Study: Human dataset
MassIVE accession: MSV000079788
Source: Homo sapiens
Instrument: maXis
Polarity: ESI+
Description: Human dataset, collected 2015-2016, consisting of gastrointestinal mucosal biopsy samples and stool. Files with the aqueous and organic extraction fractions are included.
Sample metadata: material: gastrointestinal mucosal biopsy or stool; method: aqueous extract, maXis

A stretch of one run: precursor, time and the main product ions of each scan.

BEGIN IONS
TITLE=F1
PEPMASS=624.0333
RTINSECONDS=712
393.9702 38
455.9893 33
475.9922 32
477.9888 51
540.0043 167
558.0154 63
622.0301 999
END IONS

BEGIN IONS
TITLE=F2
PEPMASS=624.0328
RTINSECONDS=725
393.9714 42
455.9867 35
475.9948 36
477.9896 44
540.0035 143
541.0074 31
558.0138 46
622.0287 999
624.0312 37
END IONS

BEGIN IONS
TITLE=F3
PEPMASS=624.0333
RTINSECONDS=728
477.9883 47
540.0049 117
558.0153 34
622.0294 999
END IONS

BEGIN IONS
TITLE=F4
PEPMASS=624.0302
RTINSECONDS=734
393.9698 34
475.9912 31
477.9880 61
540.0062 117
558.0126 61
622.0279 999
624.0342 30
END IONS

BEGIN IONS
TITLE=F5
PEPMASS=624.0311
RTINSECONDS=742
413.9763 32
475.9930 34
477.9888 55
540.0055 134
558.0149 62
622.0289 999
END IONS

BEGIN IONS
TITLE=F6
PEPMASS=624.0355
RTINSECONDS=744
393.9693 31
455.9871 32
475.9935 36
477.9894 66
540.0054 139
558.0147 40
622.0289 999
END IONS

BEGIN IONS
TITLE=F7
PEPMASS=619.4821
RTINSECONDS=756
331.9518 219
351.9577 112
373.9676 79
393.9718 226
413.9762 154
415.9722 103
455.9853 255
475.9954 192
477.9895 447
478.9969 77
540.0057 999
541.0109 89
558.0182 414
619.4827 83
END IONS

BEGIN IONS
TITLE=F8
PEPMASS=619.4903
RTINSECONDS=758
269.9348 107
331.9519 114
333.9539 86
339.2526 91
351.9633 87
393.9680 249
413.9759 106
415.9725 97
455.9883 240
475.9941 236
477.9895 335
540.0054 999
541.0060 158
558.0149 467
END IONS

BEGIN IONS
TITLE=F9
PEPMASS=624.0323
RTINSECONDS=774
475.9905 34
477.9886 57
540.0056 120
558.0164 46
622.0289 999
END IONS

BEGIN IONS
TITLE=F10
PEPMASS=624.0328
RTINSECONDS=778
475.9951 35
477.9864 53
540.0046 121
558.0132 51
622.0291 999
624.0303 37
END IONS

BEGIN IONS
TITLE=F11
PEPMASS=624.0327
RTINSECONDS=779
393.9702 32
455.9871 35
477.9877 52
540.0051 130
558.0131 45
622.0292 999
END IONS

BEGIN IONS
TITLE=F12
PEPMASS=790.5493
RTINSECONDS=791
151.1459 120
184.0725 999
185.0714 128
185.1066 141
265.2495 130
284.8169 132
404.7292 132
524.3553 120
604.5941 120
605.5414 591
605.6957 124
606.5509 171
787.6216 254
788.6071 188
END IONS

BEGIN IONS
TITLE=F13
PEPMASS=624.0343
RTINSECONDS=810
475.9908 33
477.9895 42
540.0052 131
558.0126 50
622.0287 999
624.0322 34
END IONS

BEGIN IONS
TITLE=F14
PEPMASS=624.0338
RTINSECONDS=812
393.9681 34
475.9936 33
477.9880 39
540.0044 123
558.0144 40
622.0293 999
END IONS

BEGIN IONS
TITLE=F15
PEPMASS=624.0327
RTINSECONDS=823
393.9692 32
477.9887 46
540.0057 125
558.0138 44
622.0288 999
END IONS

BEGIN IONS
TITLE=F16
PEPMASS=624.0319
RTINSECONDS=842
393.9714 35
475.9942 31
477.9901 40
540.0048 125
558.0161 40
622.0284 999
624.0342 38
END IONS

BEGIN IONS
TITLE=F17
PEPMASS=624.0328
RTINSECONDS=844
393.9695 32
475.9946 32
477.9878 51
540.0059 125
558.0165 42
622.0283 999
END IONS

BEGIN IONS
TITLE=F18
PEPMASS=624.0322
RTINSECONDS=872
393.9701 47
455.9882 46
475.9924 38
477.9872 43
540.0055 114
558.0191 62
622.0282 999
624.0351 33
END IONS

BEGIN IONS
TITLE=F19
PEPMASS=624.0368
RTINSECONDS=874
351.9598 33
455.9880 36
477.9891 65
540.0056 154
541.0096 34
558.0155 42
622.0283 999
624.0358 30
END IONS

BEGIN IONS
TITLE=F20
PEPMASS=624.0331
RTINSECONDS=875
331.9508 45
393.9674 34
477.9910 43
540.0042 138
558.0168 55
622.0286 999
624.0306 46
END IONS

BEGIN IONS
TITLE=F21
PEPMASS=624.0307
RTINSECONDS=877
415.9744 30
455.9914 39
475.9947 31
477.9892 35
540.0064 128
541.0046 35
558.0164 36
622.0284 999
624.0320 37
END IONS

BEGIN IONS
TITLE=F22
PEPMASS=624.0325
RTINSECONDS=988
393.9708 30
455.9855 33
477.9887 44
540.0059 120
558.0139 39
622.0297 999
END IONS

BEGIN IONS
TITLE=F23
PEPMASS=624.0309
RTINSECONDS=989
393.9691 44
477.9882 58
540.0048 130
558.0159 49
622.0289 999
END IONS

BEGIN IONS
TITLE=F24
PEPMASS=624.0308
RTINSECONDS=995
393.9694 34
475.9924 31
477.9879 61
540.0048 123
558.0151 53
622.0292 999
624.0316 32
END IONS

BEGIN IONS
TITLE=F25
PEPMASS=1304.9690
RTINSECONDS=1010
248.9094 152
260.1727 110
622.0294 193
683.9556 121
685.9401 137
701.9639 999
702.9525 150
703.9556 471
710.8287 97
711.9506 245
712.9687 134
713.9400 123
851.9301 99
1304.9749 222
END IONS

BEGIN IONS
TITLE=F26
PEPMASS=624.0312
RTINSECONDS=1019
475.9912 34
477.9873 48
540.0051 116
558.0140 42
622.0283 999
END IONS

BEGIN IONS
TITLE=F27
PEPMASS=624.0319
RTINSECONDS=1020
393.9696 30
477.9897 42
540.0049 121
558.0154 41
622.0284 999
END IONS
